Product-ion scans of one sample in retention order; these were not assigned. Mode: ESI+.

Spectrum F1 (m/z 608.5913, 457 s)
250.2533  13
264.2707  15
311.2550  31
313.2729  27
337.2722  29
384.1396  13
439.2021  17
440.2052  29
495.2690  24
496.2684  100
552.3300  93
573.4856  82
590.5831  47
591.5040  16

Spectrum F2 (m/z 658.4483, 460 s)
293.2256  7
311.2373  11
313.2743  100
385.2727  19
623.5026  17
641.5137  25

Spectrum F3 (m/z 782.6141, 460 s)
184.0737  100
389.3048  33
390.3084  61
391.3116  45
392.2927  19
393.2947  29
394.2971  15
514.3201  4
640.5764  5
641.5823  79
723.4979  4
764.5989  6
780.0850  6

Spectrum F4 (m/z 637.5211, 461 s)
263.2375  6
264.2409  5
337.2734  49
338.2771  52
339.2890  51
340.2926  52
601.5195  4
602.5201  100
620.5310  30

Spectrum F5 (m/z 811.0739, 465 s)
184.0734  100
185.0768  10
626.5834  8
627.5829  42
628.5894  24
670.5817  4
750.5752  6
751.5818  60
752.5813  61
787.6674  9

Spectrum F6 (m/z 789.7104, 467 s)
184.0739  100
185.0770  42
186.0785  17
771.6635  11
787.1527  6

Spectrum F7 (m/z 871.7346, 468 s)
184.0738  16
813.6826  100
871.7332  19

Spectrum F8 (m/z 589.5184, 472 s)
313.2720  6
314.2766  12
315.2792  15
316.2816  9
552.5030  3
554.5089  41
572.5246  4
589.5205  100

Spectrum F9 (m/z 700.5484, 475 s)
313.2548  10
353.3056  18
355.2852  29
427.2872  12
578.5258  6
579.5253  32
581.5227  5
618.5101  90
642.5807  6
642.6039  6
665.5316  10
665.5620  13
683.5535  56
700.5388  100

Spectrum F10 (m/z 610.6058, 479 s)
311.2573  7
313.2731  54
337.2728  44
339.2891  10
575.5019  100
577.5145  4
593.5139  8

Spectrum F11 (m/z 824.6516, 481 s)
184.0730  4
640.5981  2
641.6017  12
683.5944  4
764.5902  3
765.5949  23
824.6621  100

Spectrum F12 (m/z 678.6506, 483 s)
59.0632  8
197.0820  2
198.0834  1
379.2875  4
381.3014  4
580.5365  2
601.5052  2
602.5842  3
643.5518  4
660.6284  2
661.4666  3
661.5326  7
661.5776  3
678.6485  100

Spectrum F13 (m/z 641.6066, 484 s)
339.2883  15
340.2938  34
341.2970  41
342.3006  22
604.5385  6
606.5451  100
624.5560  12

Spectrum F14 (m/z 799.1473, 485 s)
184.0730  5
264.2695  21
265.2722  9
601.6104  13
618.6187  13
619.6231  43
637.6355  6
780.6603  13
781.6755  100

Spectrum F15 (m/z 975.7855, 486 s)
184.0736  12
632.6402  4
633.6364  11
801.6838  74
957.7370  20
975.7856  100

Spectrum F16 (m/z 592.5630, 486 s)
62.0642  2
282.2812  7
308.2918  15
310.3102  46
326.3096  4
328.3212  23
336.3231  5
592.5546  100

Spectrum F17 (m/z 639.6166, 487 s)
337.2741  22
338.2778  24
339.2896  30
340.2932  33
341.3053  26
342.3088  28
604.5364  100
622.5486  10

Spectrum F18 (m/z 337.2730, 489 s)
59.0633  31
67.0557  2
81.0721  3
95.0870  3
109.1004  1
263.2330  3
279.0938  2
337.2738  100

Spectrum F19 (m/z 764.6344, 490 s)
102.1279  2
282.2780  3
465.3523  21
467.3723  11
491.3720  36
493.3935  3
575.5012  11
577.5195  4
579.5403  3
603.5338  8
623.4991  50
747.5985  3
764.6285  100

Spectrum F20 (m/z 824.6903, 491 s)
184.0739  8
640.5974  8
641.6032  50
683.5959  8
764.5913  9
765.5956  100

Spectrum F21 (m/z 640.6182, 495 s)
282.2793  3
338.2769  5
339.2875  12
340.2935  16
341.2974  14
342.3087  6
343.3134  4
604.5983  4
605.5402  69
622.6130  34
623.5491  5
640.6166  100

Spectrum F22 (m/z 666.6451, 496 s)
59.0633  10
341.3045  18
342.3097  25
343.3112  16
364.2944  21
365.2977  16
367.2996  10
369.3024  15
393.3017  17
395.3177  13
575.5018  23
631.5577  100
648.6295  39
649.5674  50

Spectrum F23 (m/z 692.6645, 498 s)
59.0627  22
339.2913  16
340.2940  25
341.2965  16
392.3257  26
393.3297  18
413.2665  18
414.2688  20
421.3322  16
437.3639  14
573.4843  13
577.5227  51
657.5728  100
675.5830  88

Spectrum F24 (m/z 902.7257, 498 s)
184.0735  5
573.4797  4
587.4589  2
601.5145  2
603.4589  1
603.5343  12
611.4698  2
613.4858  3
629.5495  1
815.6987  15
849.6797  2
867.7083  9
885.7125  3
902.7176  100

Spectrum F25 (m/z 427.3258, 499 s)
109.1004  2
118.9210  2
162.9467  14
184.0724  4
185.1210  3
222.0109  2
222.0311  3
264.2650  5
264.2759  6
265.2754  4
376.3958  3
418.3243  31
418.8215  14
427.3258  100

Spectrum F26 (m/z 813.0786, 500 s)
184.0730  14
264.2683  38
265.2718  10
282.2794  4
614.6230  17
615.6273  12
632.6337  56
633.6379  40
650.6417  9
651.6480  6
794.6862  100
795.6897  93

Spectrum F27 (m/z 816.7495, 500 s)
125.0000  6
184.0728  100
185.0757  36
798.6937  19
814.0931  9

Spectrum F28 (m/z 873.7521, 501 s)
184.0724  15
815.6997  100
873.7511  33

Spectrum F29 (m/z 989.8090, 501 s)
184.0734  15
815.7015  100
989.8095  96

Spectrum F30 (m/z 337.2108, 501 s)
59.0630  100
279.0909  5
337.2127  63

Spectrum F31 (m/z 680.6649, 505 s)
59.0633  21
264.2671  2
381.2992  7
439.2036  3
495.2647  11
551.3284  12
604.6017  8
607.3883  17
663.4534  53
680.6653  100

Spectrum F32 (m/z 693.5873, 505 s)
71.0609  4
264.2698  7
395.3178  5
398.3315  7
415.2668  4
420.3226  5
574.4799  6
578.5279  19
630.6180  25
631.6206  5
648.6305  6
658.5578  7
676.5687  13
693.5942  100

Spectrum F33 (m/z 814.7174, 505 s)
184.0730  100
185.0761  10
265.2719  4
634.6438  14
652.6488  4
796.6893  41
797.6341  9

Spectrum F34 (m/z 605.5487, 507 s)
252.2686  11
253.2714  9
264.2686  100
265.2722  88
282.2787  18
283.2823  14
575.5964  11
587.5961  43

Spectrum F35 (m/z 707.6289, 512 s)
59.0626  100
407.3169  43
408.3202  52
409.3305  42
410.3353  54
436.3516  26
574.4860  29
601.5172  10
602.5219  93
606.6192  10
630.6185  17
631.6215  31
648.6212  11
690.5733  23

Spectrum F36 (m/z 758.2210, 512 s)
147.0657  2
184.0734  30
207.0318  2
221.0852  4
281.0514  16
326.9666  2
341.0177  8
355.0708  6
415.0373  6
429.0865  9
503.1093  12
758.2208  100

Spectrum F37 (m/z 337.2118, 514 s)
59.0631  100
279.0902  5
337.2127  50

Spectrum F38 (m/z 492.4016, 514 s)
60.0832  5
102.1288  100
391.2797  6
492.4001  63

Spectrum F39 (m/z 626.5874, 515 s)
266.2850  7
297.2618  8
314.2886  20
315.2721  6
332.2991  9
578.5874  6
608.5842  44
609.5674  2
626.5914  100

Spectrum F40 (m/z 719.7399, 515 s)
88.1130  20
397.3314  6
398.3293  5
578.5162  6
600.5089  5
602.5176  11
604.5409  21
614.6216  4
618.5938  4
632.6365  13
684.5931  7
702.5679  5
702.5925  5
719.7393  100

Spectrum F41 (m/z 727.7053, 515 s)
102.1279  33
314.2876  4
608.5983  9
624.6280  7
626.5840  43
626.6313  7
628.5911  7
645.5443  27
645.5965  5
667.4821  10
667.5094  5
686.4328  6
710.6132  5
727.7107  100

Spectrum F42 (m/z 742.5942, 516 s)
283.2795  2
313.2599  2
387.2933  2
395.3498  5
397.3356  17
469.3355  5
601.5221  12
623.5008  4
627.5309  5
707.5023  2
707.6050  4
725.5431  3
725.6075  14
742.6031  100

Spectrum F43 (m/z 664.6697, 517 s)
59.0635  9
341.3004  12
365.3067  13
440.2086  19
495.2650  30
496.2673  68
549.4834  13
551.3279  20
552.3306  71
608.3922  100
629.5394  64
632.6378  9
646.6335  61
647.5403  11

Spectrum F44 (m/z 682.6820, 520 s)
59.0631  6
264.2680  5
340.2960  6
497.2723  9
552.3288  6
553.3312  16
608.3978  6
609.3889  21
609.4230  8
619.6131  12
647.5779  12
647.6049  10
665.4578  100
682.6725  97

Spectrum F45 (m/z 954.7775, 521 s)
313.2724  1
575.5027  15
577.5167  4
601.5151  1
637.4933  2
639.5032  3
657.5038  2
663.4932  4
681.4957  2
901.7328  3
919.7341  14
936.7303  4
937.7461  8
954.7672  100

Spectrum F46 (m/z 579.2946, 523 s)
301.1409  100
579.2911  16

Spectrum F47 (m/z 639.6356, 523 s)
264.2683  6
265.2711  13
266.2745  8
339.2917  13
340.2917  15
603.6324  4
604.5378  32
619.6235  6
621.6279  100
639.6384  30

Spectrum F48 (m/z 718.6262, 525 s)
341.3054  8
343.3046  3
363.2900  3
367.3210  2
395.3510  4
397.3339  5
417.3347  8
419.3499  2
577.5096  3
577.5325  2
603.5328  12
683.5952  31
701.6049  25
718.6170  100

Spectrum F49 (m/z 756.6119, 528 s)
184.0727  10
311.2362  2
313.2734  2
411.3493  18
461.3630  2
483.3530  6
485.3626  2
573.4881  12
575.5118  3
603.5355  3
623.4959  3
738.6615  2
739.5878  6
756.6080  100

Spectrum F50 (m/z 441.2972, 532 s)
147.1161  3
197.0807  48
231.1057  5
263.1307  5
275.1615  5
283.1681  3
331.2364  3
341.2119  6
381.1293  4
395.2928  6
409.2641  4
423.2765  4
423.2949  12
441.2950  100

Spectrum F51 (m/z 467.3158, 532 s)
119.0869  4
133.0978  3
147.1186  3
197.0797  36
203.1859  3
215.1832  3
217.0818  3
237.1100  5
263.1292  5
355.2137  3
421.3251  4
435.2929  3
449.3029  10
467.3152  100

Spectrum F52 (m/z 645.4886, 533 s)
163.1461  2
197.0817  11
610.5748  48
613.4471  3
627.4650  5
645.4857  100

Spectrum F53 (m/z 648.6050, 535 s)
149.1316  2
264.2678  11
280.2652  2
347.1798  2
392.3857  6
410.3988  2
441.2905  3
442.2958  5
612.6082  2
613.5696  15
630.6182  46
648.6142  100

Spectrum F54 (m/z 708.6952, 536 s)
59.0633  14
263.2375  1
264.2690  1
407.3154  7
409.3322  17
411.3468  16
435.3467  14
437.3636  2
575.5037  14
603.5344  16
632.6337  6
650.6503  1
706.4374  1
708.6931  100

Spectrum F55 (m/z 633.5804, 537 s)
252.2694  9
253.2728  7
264.2688  100
265.2719  81
282.2802  14
283.2808  10
603.6238  12
615.6240  42

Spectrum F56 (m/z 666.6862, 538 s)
59.0624  11
311.2968  4
339.2910  17
367.3193  16
369.3443  4
411.3847  5
477.4178  4
551.5010  6
554.3455  6
631.5622  49
648.6577  11
649.5938  8
649.6223  6
666.6818  100

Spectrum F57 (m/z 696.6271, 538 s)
369.3463  2
396.3574  2
397.3298  20
423.3476  43
425.3605  5
451.3776  7
549.4866  13
577.5169  25
581.5391  4
661.6014  20
678.6720  2
679.6041  2
696.6177  100

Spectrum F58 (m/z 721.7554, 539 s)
59.0631  12
88.1132  15
337.2728  13
338.2734  15
397.2777  15
421.3641  8
422.3671  12
423.3877  12
424.3860  20
580.5491  8
604.5408  22
686.6161  100
704.6223  34
721.7507  65

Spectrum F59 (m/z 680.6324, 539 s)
439.2030  4
495.2655  18
551.3274  23
607.3930  31
662.6271  8
663.4543  100
680.6378  37

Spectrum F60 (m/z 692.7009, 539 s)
59.0621  9
301.1429  27
302.1403  8
413.2639  38
414.2708  57
437.3821  4
437.3989  10
463.3827  8
489.4316  5
577.5165  60
657.5607  5
657.6401  4
675.6668  6
692.6982  100

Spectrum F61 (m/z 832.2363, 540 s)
184.0742  7
221.0839  4
281.0516  7
341.0190  3
355.0703  22
415.0352  2
429.0893  4
503.1059  4
575.5005  13
601.5163  3
649.5203  3
773.5003  3
815.6777  4
832.2408  100

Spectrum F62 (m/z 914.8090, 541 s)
575.5018  20
597.4867  12
599.4986  19
601.5164  13
623.4988  4
625.5142  7
879.7413  100
897.7507  20

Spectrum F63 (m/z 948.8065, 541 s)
277.1800  32
503.3650  5
504.3841  5
577.5121  100
589.4449  94
615.4584  97
649.5067  6
675.5115  5
871.7065  59
931.7485  10

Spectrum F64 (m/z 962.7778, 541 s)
291.2085  4
309.2239  7
599.4995  13
601.5171  90
615.4796  6
623.4997  6
625.5157  9
645.4854  6
651.5317  7
927.7327  100
945.7537  18

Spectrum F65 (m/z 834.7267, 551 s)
184.0730  80
517.4268  11
519.4411  10
523.4725  9
535.4351  11
549.4875  16
561.4510  28
575.5024  100
577.5180  15
589.4805  9
603.5330  54
623.5074  16
816.7207  38
817.6887  18

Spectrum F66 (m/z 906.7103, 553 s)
277.2168  12
573.4894  15
577.5190  100
579.5338  13
589.4811  64
599.5007  25
605.4782  24
615.4981  80
633.5072  30
853.7263  24
855.7419  58
871.7367  78
888.7595  26
889.7427  13

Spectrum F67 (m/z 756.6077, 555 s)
184.0724  5
337.2410  16
397.2946  2
696.5789  33
739.6520  3
756.6062  100

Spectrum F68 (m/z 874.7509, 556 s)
561.4828  7
575.5006  100
576.4994  7
577.5123  75
578.5127  5
589.4924  9
600.5078  5
601.5166  88
602.5215  6
603.5282  27
615.4973  8
839.7194  13
856.7512  13
857.7357  67

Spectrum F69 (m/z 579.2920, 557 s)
301.1415  100
579.2938  15

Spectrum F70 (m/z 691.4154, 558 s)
301.1395  37
413.2661  100
576.5094  4
691.4163  30

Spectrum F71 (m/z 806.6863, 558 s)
184.0733  46
549.4876  12
575.5014  100
577.5116  25
789.6599  4
806.6799  64

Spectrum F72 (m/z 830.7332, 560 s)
184.0744  3
264.2689  14
502.4985  10
531.4137  1
573.4926  1
574.5052  1
575.5004  3
599.5074  2
601.5208  2
647.4899  1
771.4875  2
795.6592  2
813.6582  3
830.7311  100

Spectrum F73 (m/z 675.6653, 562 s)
360.3519  15
640.6281  100
675.6635  12

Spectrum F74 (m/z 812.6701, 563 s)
184.0728  5
197.0805  6
467.4093  11
515.4083  3
539.4100  6
545.4536  3
547.4690  5
573.4873  6
575.5039  22
601.5181  6
623.5004  3
625.5192  2
795.6420  17
812.6675  100

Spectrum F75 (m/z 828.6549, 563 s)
529.3901  23
531.3995  15
555.4056  34
572.4888  7
573.4761  14
575.5062  58
577.5161  11
601.5186  25
603.5345  25
629.5445  10
645.4838  41
765.6310  7
769.4725  40
811.6357  100

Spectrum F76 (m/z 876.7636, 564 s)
563.5012  7
575.4995  15
576.5056  15
577.5164  100
578.5195  14
579.5161  8
591.4965  8
601.5206  5
602.5226  13
603.5291  71
604.5401  6
617.5114  5
858.7619  21
859.7473  22

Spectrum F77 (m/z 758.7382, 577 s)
184.0732  32
264.2687  24
280.2644  1
502.4981  19
758.7392  100

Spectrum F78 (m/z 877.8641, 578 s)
102.1279  8
264.2664  9
265.2730  4
530.5308  7
531.5302  8
575.4979  5
577.5145  63
578.5197  84
603.5306  38
604.5364  54
795.6454  12
859.7704  100
860.7722  7

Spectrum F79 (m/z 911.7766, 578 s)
88.1129  6
549.4862  10
550.4875  15
574.4936  7
575.5002  57
576.5051  100
599.5013  9
600.5018  21
601.5192  9
602.5203  17
624.5072  6
626.5216  7
876.7134  6
894.7181  30

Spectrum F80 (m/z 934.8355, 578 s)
88.1129  5
313.2755  4
575.5015  51
589.4794  8
623.5023  100
661.4780  7
899.7082  18
917.7202  26

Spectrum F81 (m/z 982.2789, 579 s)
59.0632  2
221.0806  2
281.0526  3
355.0677  3
356.0738  2
357.0633  2
429.0855  4
430.0859  3
431.0851  2
503.1036  3
505.1024  3
897.6990  2
897.7336  2
982.2729  100

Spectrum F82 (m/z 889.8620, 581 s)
545.4521  10
573.4861  10
575.5016  16
576.5004  10
577.5172  100
578.5195  54
591.4969  71
599.5016  12
603.5330  9
616.4973  15
617.5121  80
855.7401  18
872.7346  18
873.7488  41

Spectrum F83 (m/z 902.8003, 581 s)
262.2529  11
556.5432  15
557.4531  4
575.5060  7
577.5167  8
589.5156  6
591.5341  4
601.5240  6
603.5291  48
605.5457  6
629.5221  10
884.7842  100
885.6877  5
885.7585  15

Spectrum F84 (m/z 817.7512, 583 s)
519.4407  40
520.4435  71
521.4564  58
522.4598  100
544.4448  33
545.4562  51
546.4600  99
548.4753  61
571.4727  36
572.4755  88
574.4912  67
576.5058  42
600.5069  33
800.6849  87

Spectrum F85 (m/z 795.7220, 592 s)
496.4392  5
497.4463  5
498.4487  5
520.4418  5
521.4464  11
522.4498  12
523.4594  5
549.4769  6
550.4832  6
577.5090  7
578.5095  10
579.5200  5
580.5294  7
795.7142  100

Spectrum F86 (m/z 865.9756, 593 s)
257.1898  19
313.2784  22
521.4511  61
551.5043  35
552.5054  34
575.5005  65
577.5155  35
578.5149  28
579.5308  35
593.4572  19
599.5040  44
601.5127  34
623.4991  19
849.6943  100

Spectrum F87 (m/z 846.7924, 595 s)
547.4706  45
548.4748  82
549.4778  85
550.4908  15
551.4955  14
572.4753  14
573.4850  50
574.4902  92
575.4935  100
576.5057  12
577.5101  14
600.5065  43
601.5103  56
829.7183  68

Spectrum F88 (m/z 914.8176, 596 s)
88.1134  37
575.5016  3
577.5182  6
599.5011  3
601.5186  26
603.5336  23
615.4987  2
897.7495  7
911.8946  2
914.8091  100

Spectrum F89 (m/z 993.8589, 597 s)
88.1137  8
116.1440  10
599.4974  5
632.5663  4
647.5024  24
648.5058  5
648.6234  6
649.5152  100
673.5261  5
695.5011  10
976.8612  13
977.7627  11

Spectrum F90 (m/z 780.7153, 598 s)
184.0725  14
481.4280  38
493.4252  9
495.4470  23
507.4409  100
509.4546  46
521.4501  37
523.4718  12
535.4682  36
549.4811  33
563.5063  19
577.5227  51
762.7569  11
763.6732  13

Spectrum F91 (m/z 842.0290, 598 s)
521.4495  4
523.4723  5
545.4523  16
549.4839  6
569.4548  26
571.4805  8
573.4802  4
575.4991  100
577.5170  38
601.5209  5
825.6954  23

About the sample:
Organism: Mus musculus
Genotype: knockout
Method: QTOF positive mode
Material: liver
Medium: high fat diet for 10 weeks
Project: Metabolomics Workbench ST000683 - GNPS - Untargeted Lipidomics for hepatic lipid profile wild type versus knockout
